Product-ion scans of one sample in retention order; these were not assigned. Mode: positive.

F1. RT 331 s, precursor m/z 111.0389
77.9997; 68,
79.0179; 100,
87.0032; 93,
99.0103; 85

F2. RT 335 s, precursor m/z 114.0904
97.7777; 33,
114.0916; 100

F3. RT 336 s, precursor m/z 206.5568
105.0338; 100,
106.0407; 43,
107.0397; 28,
141.0499; 37,
160.9912; 48,
179.0069; 48,
195.0465; 83,
197.0067; 75,
197.0475; 36,
199.0338; 40,
204.0412; 42,
204.0623; 58

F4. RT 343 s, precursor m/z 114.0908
82.0956; 28,
114.0907; 100

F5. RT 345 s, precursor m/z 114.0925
103.5293; 21,
114.0914; 100

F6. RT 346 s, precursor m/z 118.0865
106.5405; 14,
118.0871; 100

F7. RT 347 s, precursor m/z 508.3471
126.1030; 50,
151.0769; 43,
155.1058; 64,
182.8521; 61,
190.0479; 46,
217.2619; 47,
227.1254; 100,
235.1623; 56,
245.0748; 41,
250.9605; 56,
263.1510; 61,
322.2046; 53,
364.2175; 45,
377.2194; 50,
381.1679; 51,
399.2346; 100,
416.2740; 53,
453.9465; 46

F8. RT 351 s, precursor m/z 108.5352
87.0013; 38,
97.5145; 43,
98.5104; 100

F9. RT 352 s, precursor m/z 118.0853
100.0236; 19,
118.0852; 100

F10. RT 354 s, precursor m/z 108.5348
87.0050; 100,
90.9473; 80

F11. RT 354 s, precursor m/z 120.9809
79.0160; 47,
84.9552; 30,
88.0260; 100,
97.0321; 39,
100.0395; 5,
115.9978; 28

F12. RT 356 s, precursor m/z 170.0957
125.0936; 41,
151.9797; 28,
170.0940; 100

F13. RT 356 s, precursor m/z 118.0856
118.0084; 25,
118.0343; 30,
118.0867; 100

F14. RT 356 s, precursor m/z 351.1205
108.9568; 24,
205.2060; 66,
208.1009; 81,
249.1495; 51,
252.1079; 81,
308.6962; 41,
330.9735; 88,
334.3055; 88,
349.2404; 100

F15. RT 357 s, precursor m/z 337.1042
93.0726; 24,
95.0876; 22,
152.1170; 15,
166.0548; 7,
210.9035; 20,
223.0963; 16,
235.1102; 16,
271.0291; 15,
297.2639; 7,
302.9012; 17,
320.2944; 10,
335.2258; 8,
337.1050; 100

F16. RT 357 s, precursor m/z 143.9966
92.0456; 38,
111.0418; 100,
122.0330; 75,
143.9950; 38

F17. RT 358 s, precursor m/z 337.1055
121.0425; 38,
121.0622; 34,
127.1095; 28,
228.1698; 26,
279.1334; 29,
293.3356; 9,
319.9176; 28,
335.2173; 28,
337.1063; 100

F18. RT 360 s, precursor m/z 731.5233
191.1073; 24,
296.2977; 47,
318.2734; 44,
347.1822; 23,
355.1430; 32,
363.3369; 34,
367.2248; 25,
386.2733; 26,
415.2729; 23,
421.3350; 100,
422.3646; 35,
423.3394; 23,
434.3117; 24,
559.2999; 25,
599.3525; 27,
629.3530; 28,
676.8726; 28,
711.5389; 27

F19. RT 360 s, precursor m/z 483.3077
100.0456; 35,
140.0686; 95,
150.1328; 44,
211.0944; 44,
256.2093; 40,
305.1339; 39,
337.1034; 34,
338.1079; 33,
355.1512; 34,
391.3614; 38,
402.2591; 34,
437.3026; 100,
438.3272; 37,
446.0985; 35,
450.2861; 38,
463.3340; 40,
481.3226; 67,
483.3129; 60

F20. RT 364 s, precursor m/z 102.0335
79.0153; 51,
88.0223; 31,
89.0286; 41,
91.0831; 54,
97.0067; 26,
97.0301; 100

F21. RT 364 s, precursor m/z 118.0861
117.7969; 17,
118.0854; 100,
118.5620; 23,
118.5815; 10

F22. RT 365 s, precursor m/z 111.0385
78.0015; 45,
87.0024; 100,
88.0187; 52,
97.0284; 52,
99.0151; 89,
99.9661; 7,
100.0058; 11,
100.0337; 61,
111.0368; 46

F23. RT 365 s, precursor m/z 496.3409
115.1090; 43,
122.0332; 43,
124.9982; 64,
129.0896; 50,
137.0578; 46,
184.0754; 35,
213.1094; 38,
245.1527; 47,
274.2166; 38,
309.1439; 38,
423.1733; 39,
427.2603; 50,
441.2914; 34,
461.3293; 37,
463.1928; 39,
478.3382; 37,
482.3926; 42,
496.3464; 100

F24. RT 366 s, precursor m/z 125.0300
102.0399; 56,
125.0337; 100

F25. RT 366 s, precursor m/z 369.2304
85.1020; 100,
95.0471; 39,
101.0563; 36,
107.0665; 42,
127.0491; 53,
151.1161; 46,
155.1034; 38,
196.0193; 39,
197.0951; 37,
204.1711; 41,
265.2191; 47,
268.1897; 43,
342.1592; 49,
343.7017; 37,
347.2452; 37,
350.1890; 48,
350.7063; 47,
367.1868; 46

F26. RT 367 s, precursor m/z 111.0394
87.7727; 30,
90.5243; 49,
98.5120; 38,
99.0143; 39,
99.5324; 100,
100.0118; 64,
109.0358; 38

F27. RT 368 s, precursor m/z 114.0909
91.5390; 30,
114.0892; 100

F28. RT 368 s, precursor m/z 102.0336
79.0150; 100,
87.9291; 38,
88.0215; 47,
90.9238; 39

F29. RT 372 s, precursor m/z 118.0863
116.1714; 30,
118.0878; 100

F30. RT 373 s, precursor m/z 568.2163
105.0499; 12,
149.0594; 100,
150.0937; 16,
151.0817; 12,
193.0868; 51,
277.1508; 13,
288.9295; 12,
303.1126; 11,
311.2199; 12,
341.1015; 49,
341.1742; 11,
342.1005; 23,
385.1232; 17,
430.1125; 11,
442.2773; 18,
460.9193; 12,
489.2102; 11,
547.1985; 12

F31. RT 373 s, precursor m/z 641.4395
95.0858; 40,
129.0940; 37,
133.0794; 53,
137.1327; 52,
140.0671; 37,
255.2345; 44,
279.1833; 39,
295.1942; 39,
323.1902; 37,
335.1533; 39,
410.3129; 39,
453.2944; 37,
542.2942; 39,
605.4147; 100,
623.4293; 92,
624.4224; 69,
639.4308; 56,
641.4428; 49

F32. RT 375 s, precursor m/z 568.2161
149.0119; 32,
149.0595; 100,
159.1150; 32,
177.1261; 28,
195.1322; 28,
207.1014; 29,
225.0993; 35,
227.1260; 27,
236.1754; 32,
288.1427; 31,
341.0973; 34,
408.1974; 33,
447.2326; 35,
475.1413; 31,
487.3600; 40,
506.1373; 27,
525.3006; 27,
552.3957; 31

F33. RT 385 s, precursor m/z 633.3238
119.0820; 18,
154.0997; 15,
171.1034; 21,
211.1201; 20,
227.1290; 20,
247.2017; 16,
265.0958; 19,
307.1405; 17,
342.2470; 21,
372.1820; 16,
441.2074; 16,
498.4916; 20,
553.3163; 16,
554.3549; 16,
624.3602; 16,
625.9010; 18,
631.4109; 17,
633.3196; 100

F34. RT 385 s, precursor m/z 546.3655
85.1001; 36,
89.0590; 64,
99.0439; 39,
124.0796; 41,
131.0757; 39,
133.0852; 100,
134.0926; 49,
165.1263; 36,
212.0918; 38,
215.8255; 38,
230.1530; 36,
232.1387; 36,
265.1573; 36,
287.1715; 38,
300.1949; 38,
311.2093; 38,
404.8585; 44,
543.9942; 39

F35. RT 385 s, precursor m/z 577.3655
89.0586; 37,
113.0599; 41,
121.0665; 34,
127.0758; 37,
127.1498; 45,
133.0885; 39,
149.0992; 35,
151.0768; 36,
224.1012; 34,
260.1314; 35,
275.1949; 35,
323.1400; 38,
480.4294; 37,
535.7401; 35,
543.4055; 35,
550.8127; 45,
571.6943; 35,
575.2785; 100

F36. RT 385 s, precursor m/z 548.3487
89.0643; 42,
121.0709; 48,
144.0714; 43,
219.1235; 65,
248.2186; 53,
252.1680; 75,
344.2285; 43,
375.2065; 43,
375.3065; 43,
434.1953; 44,
449.7290; 48,
468.3861; 100,
468.4397; 44,
535.3398; 54,
540.7256; 51,
541.0169; 43,
542.7014; 53,
548.3530; 64

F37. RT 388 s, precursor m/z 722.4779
89.0578; 81,
133.0845; 96,
135.0058; 53,
149.0895; 57,
189.1141; 50,
197.1284; 56,
245.1588; 100,
247.2051; 53,
276.1588; 62,
293.2403; 60,
299.2004; 57,
300.0814; 52,
593.0952; 51,
601.4346; 57,
615.6239; 79,
684.2831; 53,
719.5363; 60,
722.4698; 64

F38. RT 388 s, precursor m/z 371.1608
97.0694; 36,
105.0682; 22,
126.1029; 18,
223.1203; 24,
227.1261; 24,
230.0023; 33,
243.2172; 20,
245.9189; 14,
247.0705; 17,
256.1582; 21,
268.2603; 75,
279.2663; 22,
284.2751; 13,
329.2329; 26,
341.2109; 23,
348.2124; 19,
348.9993; 22,
371.1657; 100

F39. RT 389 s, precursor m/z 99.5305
87.0032; 46,
88.9236; 12,
99.5316; 100

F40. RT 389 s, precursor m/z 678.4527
89.0578; 89,
133.0863; 98,
140.0647; 49,
155.0958; 55,
194.9545; 55,
236.2335; 55,
247.2008; 94,
248.2124; 88,
280.1673; 52,
291.2352; 46,
371.2354; 52,
397.1873; 47,
405.3267; 52,
422.7846; 59,
469.3481; 67,
505.2566; 48,
669.9490; 100,
671.0454; 57

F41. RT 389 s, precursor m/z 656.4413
89.0624; 22,
144.0714; 24,
150.1156; 21,
247.2143; 22,
273.1640; 24,
345.2030; 20,
352.7528; 21,
389.1853; 23,
415.2752; 22,
528.8513; 26,
555.4275; 22,
561.4041; 35,
575.4085; 26,
637.3695; 20,
637.4627; 22,
648.4289; 58,
653.8845; 25,
656.4379; 100

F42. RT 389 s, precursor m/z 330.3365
91.0573; 35,
97.0459; 36,
118.0776; 40,
119.0845; 36,
149.0361; 31,
149.0584; 41,
180.1497; 39,
187.1077; 39,
212.2301; 28,
245.0685; 22,
264.2549; 50,
273.1541; 33,
299.1557; 47,
300.1537; 42,
305.9259; 22,
312.3292; 100,
313.2995; 30,
330.3324; 59

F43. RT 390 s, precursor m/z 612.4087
89.0565; 88,
133.0832; 56,
133.0985; 57,
177.1120; 75,
227.1231; 66,
230.1289; 56,
247.2095; 85,
273.2232; 61,
316.2446; 62,
331.7302; 58,
332.2083; 62,
451.2296; 85,
531.3918; 61,
531.4376; 68,
532.3936; 63,
541.3224; 99,
603.8953; 100,
609.3559; 58

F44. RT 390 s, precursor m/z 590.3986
89.0593; 37,
99.0399; 33,
133.0847; 34,
149.0896; 40,
165.0880; 32,
166.0908; 39,
189.0926; 34,
212.0977; 37,
249.1466; 41,
282.1908; 32,
295.2215; 33,
337.2492; 37,
401.2507; 34,
519.8066; 37,
565.3619; 32,
582.3945; 60,
583.3896; 32,
590.3986; 100

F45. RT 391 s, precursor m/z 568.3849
127.1470; 46,
145.1041; 44,
155.1008; 52,
165.0931; 41,
221.0820; 38,
221.1470; 42,
262.9221; 42,
291.2369; 61,
311.1989; 52,
333.7064; 39,
451.7550; 39,
455.3113; 37,
496.8049; 39,
553.4382; 59,
554.3459; 39,
559.8488; 65,
560.3743; 100,
568.3858; 58

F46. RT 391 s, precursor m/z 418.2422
169.0103; 92,
170.0131; 40,
170.9943; 49,
187.0213; 73,
198.1093; 49,
215.0257; 44,
217.0744; 46,
233.0331; 41,
253.2615; 45,
271.0789; 100,
271.8383; 48,
272.0973; 44,
301.1429; 40,
401.2130; 41,
403.7274; 41,
407.1979; 47,
416.3017; 71,
416.3712; 53

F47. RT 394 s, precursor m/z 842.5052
89.0606; 73,
189.1309; 49,
219.0530; 47,
227.1295; 84,
245.1308; 93,
247.1393; 45,
313.2762; 100,
333.3034; 55,
341.0677; 44,
365.1248; 43,
449.2824; 46,
483.3623; 49,
484.3680; 57,
501.3751; 76,
665.4852; 41,
731.4447; 45,
787.2289; 43,
840.8552; 49

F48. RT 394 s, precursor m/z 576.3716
121.0622; 48,
167.1095; 51,
171.1061; 46,
187.1322; 43,
189.1130; 45,
227.1247; 80,
281.3332; 52,
358.0446; 59,
371.2458; 100,
372.2397; 52,
389.2421; 45,
394.0321; 44,
397.2325; 89,
415.2327; 71,
484.3592; 48,
521.4350; 48,
541.3387; 62,
573.9069; 52

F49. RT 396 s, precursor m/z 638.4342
83.0458; 58,
124.0796; 41,
133.0871; 57,
137.1322; 47,
160.2026; 60,
183.1048; 52,
184.0766; 96,
191.1456; 63,
255.2363; 44,
287.1716; 69,
291.1945; 51,
311.2935; 41,
313.1588; 43,
450.3716; 70,
522.8067; 42,
552.5638; 43,
634.8503; 42,
638.4377; 100

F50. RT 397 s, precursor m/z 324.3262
123.1161; 10,
128.0729; 9,
162.0524; 5,
199.1573; 10,
210.9269; 8,
233.8929; 12,
236.0840; 12,
247.2176; 10,
251.1969; 10,
261.9174; 3,
267.0352; 13,
267.0741; 7,
294.3240; 9,
301.1535; 11,
306.9597; 8,
311.0483; 8,
324.3243; 100

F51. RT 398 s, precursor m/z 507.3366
95.0858; 52,
140.0695; 52,
145.0851; 65,
195.1185; 48,
205.1266; 71,
235.1563; 55,
242.1830; 79,
244.9878; 67,
272.0122; 50,
297.1924; 47,
298.1665; 49,
324.3258; 77,
340.0993; 59,
346.3133; 50,
391.3693; 53,
449.3716; 91,
450.3766; 100,
451.3878; 48

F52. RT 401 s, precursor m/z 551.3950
85.0964; 63,
89.0599; 85,
97.0655; 55,
133.0893; 100,
144.0715; 95,
146.0948; 75,
166.0922; 55,
177.1129; 48,
221.1392; 47,
255.2300; 51,
271.1897; 45,
293.2335; 60,
327.2340; 53,
414.8839; 45,
423.2222; 47,
458.7774; 89,
498.8469; 52,
499.3444; 55

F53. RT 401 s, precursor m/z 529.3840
87.0432; 38,
89.0565; 100,
111.1152; 36,
119.0886; 36,
133.0885; 68,
177.1113; 38,
200.1010; 40,
243.1459; 46,
287.1786; 39,
293.2313; 45,
325.2735; 37,
336.2606; 38,
467.3176; 46,
485.3572; 39,
510.4112; 37,
520.8873; 58,
523.3561; 48,
525.9706; 44

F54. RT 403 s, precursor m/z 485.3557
88.0503; 31,
112.1191; 36,
133.0865; 100,
140.0694; 32,
155.0983; 30,
177.1115; 62,
188.1070; 36,
201.1682; 37,
210.1191; 31,
291.7281; 33,
379.7797; 34,
384.2342; 32,
435.2981; 32,
444.0139; 32,
475.3537; 30,
476.8423; 64,
477.8421; 32,
479.8232; 48

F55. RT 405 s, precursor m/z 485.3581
89.0574; 100,
123.1160; 46,
127.1163; 47,
153.0724; 44,
156.1101; 48,
205.1919; 55,
221.1381; 89,
235.1348; 46,
257.2443; 49,
274.1770; 46,
288.9971; 50,
303.2026; 45,
309.1962; 45,
363.3378; 50,
383.2472; 62,
421.3063; 45,
469.2965; 59,
485.3573; 48

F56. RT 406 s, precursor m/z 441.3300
85.1038; 55,
89.0597; 48,
97.0655; 58,
114.1363; 62,
133.0840; 82,
149.8771; 55,
177.1134; 76,
188.1098; 61,
199.1300; 96,
269.8981; 52,
293.8977; 53,
329.6804; 54,
383.1787; 65,
432.8172; 100,
433.3592; 50,
435.2944; 97,
435.7918; 59,
439.2639; 75

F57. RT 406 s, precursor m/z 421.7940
84.9810; 49,
85.0995; 51,
89.0599; 100,
111.1152; 48,
163.0789; 46,
188.1043; 48,
199.1292; 47,
221.1391; 61,
251.0833; 53,
287.1447; 48,
299.2589; 56,
301.2638; 59,
316.2163; 58,
329.1848; 90,
329.6869; 60,
335.1570; 46,
411.2896; 49,
411.7982; 52

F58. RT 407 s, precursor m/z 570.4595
87.0422; 18,
89.0579; 17,
133.0861; 36,
143.9594; 16,
168.9443; 19,
178.1091; 17,
179.0654; 14,
210.1192; 20,
215.1252; 17,
281.6968; 16,
410.2485; 16,
463.3039; 17,
465.2872; 15,
501.3499; 17,
528.3442; 16,
553.4310; 16,
568.4386; 23,
570.4542; 100

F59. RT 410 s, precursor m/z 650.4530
133.0840; 16,
139.1487; 14,
225.1232; 15,
228.1459; 13,
251.1306; 16,
279.8414; 13,
291.9515; 18,
333.1583; 12,
423.3449; 12,
467.1243; 12,
492.3988; 12,
581.3604; 13,
589.0934; 15,
602.4613; 13,
640.4327; 15,
647.4203; 23,
647.5125; 13,
650.4520; 100

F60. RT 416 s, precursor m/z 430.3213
127.1499; 18,
224.1311; 24,
225.1859; 21,
297.2335; 21,
298.8259; 24,
308.7910; 19,
311.2954; 80,
322.3439; 22,
325.3420; 21,
329.2619; 17,
329.6805; 24,
373.2301; 21,
397.2985; 20,
419.2280; 19,
425.7495; 24,
428.2140; 21,
428.2594; 33,
430.3224; 100

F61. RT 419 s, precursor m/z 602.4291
80.0515; 29,
113.0620; 33,
123.1160; 29,
124.0863; 39,
133.0826; 70,
177.1317; 33,
188.1070; 47,
238.1654; 68,
287.1817; 35,
298.7388; 43,
395.2918; 29,
417.8125; 34,
437.2745; 32,
592.8337; 29,
593.9136; 46,
599.4565; 34,
600.3940; 29,
602.4205; 100

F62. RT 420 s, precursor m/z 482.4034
89.0568; 28,
95.0450; 16,
109.1063; 21,
129.0872; 16,
133.0857; 35,
202.9427; 16,
241.1999; 21,
342.6774; 18,
377.2152; 18,
396.2883; 19,
415.3615; 17,
444.3740; 18,
464.0184; 20,
464.3996; 18,
465.3820; 100,
466.3808; 21,
480.1984; 18,
482.4106; 63

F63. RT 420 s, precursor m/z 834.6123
117.1075; 45,
131.0779; 44,
133.0862; 41,
140.0717; 92,
166.0907; 63,
175.0999; 64,
183.2123; 42,
228.2388; 43,
253.1253; 46,
340.9757; 53,
371.2582; 42,
405.2865; 39,
441.2700; 45,
664.1827; 55,
822.5092; 44,
828.8270; 62,
832.5168; 44,
834.6127; 100

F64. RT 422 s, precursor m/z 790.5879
89.0605; 32,
96.0867; 32,
133.0903; 53,
177.1119; 58,
184.0745; 44,
311.2944; 48,
313.3171; 30,
358.2364; 29,
381.2027; 29,
453.2773; 29,
488.9638; 29,
544.3514; 36,
665.9517; 28,
710.5046; 29,
745.4358; 27,
786.6765; 26,
787.9595; 31,
790.5923; 100

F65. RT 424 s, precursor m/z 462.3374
80.0513; 51,
89.0576; 100,
100.1190; 49,
102.0658; 49,
124.0750; 55,
130.0896; 49,
155.1006; 68,
244.2659; 52,
251.0010; 52,
299.2343; 53,
310.1892; 51,
320.1803; 49,
351.2008; 61,
371.2272; 73,
371.7330; 58,
407.3618; 55,
425.3918; 56,
442.8285; 51

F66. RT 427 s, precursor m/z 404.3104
85.1056; 66,
97.1095; 70,
102.0659; 70,
124.0796; 60,
133.0902; 70,
166.0934; 73,
177.1102; 94,
199.1268; 68,
232.1327; 59,
243.1585; 73,
296.1851; 80,
296.6783; 68,
305.1997; 100,
307.1895; 80,
307.6756; 94,
393.1447; 62,
395.8019; 58,
398.2800; 53

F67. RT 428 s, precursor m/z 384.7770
113.1360; 70,
125.1382; 42,
129.0556; 69,
133.0802; 74,
153.0896; 49,
169.1769; 47,
172.0149; 62,
181.1437; 53,
232.1236; 97,
264.8467; 39,
271.1275; 100,
277.0946; 95,
285.1606; 81,
292.6925; 73,
323.1544; 54,
344.4205; 46,
376.7639; 63,
382.3370; 57

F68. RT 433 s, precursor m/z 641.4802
89.0587; 100,
133.1046; 69,
162.0954; 56,
177.1103; 55,
212.9469; 59,
233.2275; 52,
237.1267; 54,
245.1340; 53,
309.1823; 52,
321.2491; 63,
427.3548; 51,
435.3398; 58,
436.7885; 61,
453.3411; 57,
480.2947; 55,
575.5132; 56,
599.0654; 65,
641.4727; 65

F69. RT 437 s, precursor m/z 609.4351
89.0586; 44,
90.0576; 47,
135.1097; 47,
137.1345; 44,
177.1125; 100,
210.1219; 47,
240.1113; 47,
262.2036; 46,
306.2527; 47,
320.1736; 59,
395.3760; 77,
402.2546; 59,
470.2011; 47,
480.6952; 45,
502.8106; 44,
602.4371; 44,
606.8800; 47,
609.4421; 59

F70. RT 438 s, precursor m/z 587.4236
92.0532; 67,
133.0852; 62,
146.1042; 56,
177.1206; 63,
197.2231; 57,
224.9649; 54,
294.7909; 55,
384.1111; 59,
430.2315; 62,
436.7753; 60,
479.2358; 59,
500.8686; 57,
549.3064; 57,
567.4431; 56,
578.9206; 74,
579.9067; 56,
580.4061; 100,
584.4601; 66

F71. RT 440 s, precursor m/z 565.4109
89.0586; 93,
111.0711; 53,
133.0850; 80,
189.1088; 42,
295.6996; 44,
307.1857; 42,
309.2728; 64,
311.2620; 56,
334.0511; 44,
440.3266; 48,
458.7831; 47,
459.3112; 88,
518.2798; 46,
548.5380; 48,
556.8979; 100,
557.3731; 50,
557.9101; 97,
559.8800; 44

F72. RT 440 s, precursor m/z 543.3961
89.0591; 99,
97.1027; 37,
131.0699; 37,
133.0847; 81,
177.1106; 48,
221.1507; 34,
232.1235; 39,
281.1430; 42,
318.2096; 38,
327.2447; 35,
347.3670; 36,
371.2277; 46,
429.7619; 40,
436.7682; 100,
516.2591; 37,
534.8857; 93,
535.3835; 63,
543.4041; 69

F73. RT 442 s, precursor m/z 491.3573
89.0566; 74,
97.1027; 28,
133.0882; 80,
139.0900; 32,
161.0593; 30,
177.1129; 100,
197.2262; 27,
198.2409; 35,
202.1224; 35,
221.1426; 40,
243.1445; 27,
286.2763; 29,
329.2329; 34,
384.2352; 72,
392.7546; 28,
436.3688; 41,
455.2986; 30,
482.8466; 38

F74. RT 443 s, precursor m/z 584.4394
89.0606; 47,
117.0925; 43,
133.0876; 51,
177.1129; 50,
215.1369; 39,
245.0499; 41,
371.2202; 41,
400.2837; 43,
453.3282; 37,
453.4341; 39,
539.7233; 37,
540.1945; 44,
540.4070; 46,
541.3549; 40,
542.5998; 41,
545.2657; 39,
567.4492; 100,
581.3987; 39

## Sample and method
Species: Homo sapiens
Mass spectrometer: maXis
Study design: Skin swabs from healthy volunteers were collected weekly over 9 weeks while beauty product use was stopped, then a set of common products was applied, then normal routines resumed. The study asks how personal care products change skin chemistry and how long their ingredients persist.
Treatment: personal products before study
Clinical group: healthy
Time: week 0.5
Method: C18 positive ESI, maXis Q-TOF
Material: skin swab, Foot
Title: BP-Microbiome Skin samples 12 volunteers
